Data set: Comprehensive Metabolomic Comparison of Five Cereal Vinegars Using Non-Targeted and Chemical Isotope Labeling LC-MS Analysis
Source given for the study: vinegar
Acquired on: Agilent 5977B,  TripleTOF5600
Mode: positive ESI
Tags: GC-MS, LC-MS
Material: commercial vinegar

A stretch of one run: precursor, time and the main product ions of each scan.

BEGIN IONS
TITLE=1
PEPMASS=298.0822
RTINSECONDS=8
180.011 17
206.022 13
208.038 7
248.991 5
249.989 31
250.005 8
265.005 5
266.017 34
282.055 100
END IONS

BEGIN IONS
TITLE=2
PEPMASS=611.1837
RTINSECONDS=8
73.048 15
73.059 5
147.062 11
148.068 22
207.044 6
221.084 24
267.003 53
281.047 10
282.048 15
355.065 45
355.084 6
356.052 33
356.071 100
416.030 6
430.101 12
END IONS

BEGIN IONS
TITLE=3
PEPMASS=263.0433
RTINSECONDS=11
56.949 8
56.971 41
72.936 70
84.050 30
84.963 20
98.982 16
100.935 22
118.916 24
134.989 25
140.918 58
143.854 13
157.988 41
168.955 56
172.859 100
175.083 58
182.082 29
221.162 32
END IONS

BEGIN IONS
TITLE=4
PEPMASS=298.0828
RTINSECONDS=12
73.048 13
74.051 7
178.998 9
190.999 6
191.999 17
192.981 6
205.019 6
206.020 17
207.024 6
208.044 8
249.984 50
266.019 45
268.002 9
282.046 100
END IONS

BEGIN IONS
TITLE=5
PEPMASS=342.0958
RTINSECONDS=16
84.959 10
127.006 14
140.913 12
141.962 5
152.062 3
153.063 15
162.837 6
165.065 13
166.065 4
166.088 6
168.086 18
181.055 4
196.946 6
197.084 4
198.038 8
208.835 7
216.037 4
229.094 14
230.042 24
248.054 5
250.043 9
261.838 15
288.918 5
300.881 8
301.119 21
301.136 10
301.155 8
342.092 100
END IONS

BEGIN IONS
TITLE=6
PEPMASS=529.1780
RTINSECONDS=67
97.025 27
115.039 19
133.057 5
211.060 72
217.070 7
229.057 34
229.086 10
247.066 14
265.096 100
END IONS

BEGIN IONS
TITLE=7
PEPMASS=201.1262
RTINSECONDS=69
64.974 21
68.984 14
70.067 50
72.935 25
80.967 13
82.981 11
84.961 21
97.971 10
99.981 8
108.962 100
111.024 4
126.973 25
138.972 51
145.021 10
154.963 5
154.970 25
158.087 5
182.953 7
182.964 14
END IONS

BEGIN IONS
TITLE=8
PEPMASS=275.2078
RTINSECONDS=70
55.949 10
56.049 23
67.053 8
84.082 100
84.980 9
98.975 7
108.962 11
129.101 19
138.979 38
140.916 16
141.915 38
151.009 17
171.920 4
182.963 18
184.953 5
184.964 14
191.093 19
198.943 5
202.061 14
229.004 41
239.125 21
END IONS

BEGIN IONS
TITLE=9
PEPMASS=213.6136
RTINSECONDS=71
56.052 11
60.056 5
68.983 26
69.038 11
69.984 11
70.067 46
70.982 26
71.944 21
79.066 6
82.984 6
82.999 12
83.063 11
84.962 100
93.040 6
95.054 10
95.060 6
110.071 56
112.011 33
116.068 7
127.028 7
139.910 16
154.973 23
155.051 16
158.089 8
167.088 4
201.048 19
END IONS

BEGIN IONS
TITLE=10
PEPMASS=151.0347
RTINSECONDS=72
66.021 35
68.984 100
82.015 9
110.009 21
END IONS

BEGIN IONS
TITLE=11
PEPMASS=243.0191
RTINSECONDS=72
64.975 6
65.975 14
83.984 10
108.962 31
109.964 84
127.974 7
138.973 20
139.974 43
155.968 10
182.961 28
183.962 100
201.976 12
END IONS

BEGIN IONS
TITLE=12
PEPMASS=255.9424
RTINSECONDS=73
56.966 14
68.981 27
84.960 86
96.929 14
108.960 33
109.962 19
110.004 15
112.920 20
120.946 26
139.910 15
140.915 100
144.929 29
150.954 14
152.984 17
154.970 40
158.917 58
160.903 15
160.922 56
162.926 24
170.922 36
178.954 33
182.958 72
183.959 31
188.915 48
204.895 20
214.915 49
222.943 48
223.938 17
END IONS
